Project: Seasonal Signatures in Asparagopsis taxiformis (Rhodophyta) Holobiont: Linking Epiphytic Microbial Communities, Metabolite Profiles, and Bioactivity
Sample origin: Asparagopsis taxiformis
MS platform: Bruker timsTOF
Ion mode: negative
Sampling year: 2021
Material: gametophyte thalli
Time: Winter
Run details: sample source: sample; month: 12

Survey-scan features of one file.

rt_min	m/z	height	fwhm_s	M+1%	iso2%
6.38	350.8396	1.4e3	20	-	-
6.42	118.9270	2.0e3	198	-	-
6.42	118.9517	1.6e3	40	-	-
6.43	310.9352	1.9e3	100	-	-
6.45	138.9105	2.3e3	219	-	-
6.45	276.7996	2.1e3	25	-	-
6.47	184.9681	2.1e3	101	-	-
6.49	376.9069	2.0e3	113	-	-
6.49	134.9733	1.6e3	14	-	-
6.50	270.9429	2.2e3	97	-	-
6.50	178.9031	2.2e3	193	-	-
6.50	456.8348	2.2e3	154	-	-
6.50	246.9426	1.8e3	95	-	-
6.54	271.2286	1.8e3	9	-	-
6.61	468.0902	1.3e3	9	-	-
6.64	423.1395	2.1e3	13	-	-
6.64	513.0787	2.1e3	8	-	-
6.64	144.9649	1.5e3	70	-	-
6.64	429.1553	1.4e3	8	-	-
6.68	350.2340	2.1e3	9	-	-
6.74	295.2285	1.8e3	9	-	-
6.81	134.9732	1.7e3	20	-	-
6.83	323.1693	1.4e3	9	-	-
6.83	434.8515	1.2e3	21	-	-
6.86	350.8394	1.2e3	7	-	-
6.86	118.9517	1.1e3	8	-	-
6.88	156.9212	1.6e3	81	-	-
6.93	669.0540	2.3e3	9	-	-
6.93	393.1722	2.0e3	6	-	-
6.93	541.1075	1.9e3	8	-	-
6.93	369.1273	1.8e3	7	-	-
6.97	318.2180	2.0e3	7	-	-
6.99	195.9062	1.9e3	38	-	-
7.01	392.8553	1.8e3	69	-	-
7.03	205.1602	1.1e3	11	-	-
7.07	246.9428	1.5e3	30	-	-
7.07	288.8882	1.3e3	8	-	-
7.11	549.1108	2.3e3	6	-	-
7.13	613.0643	1.9e3	6	-	-
7.15	529.1045	1.9e3	7	-	-
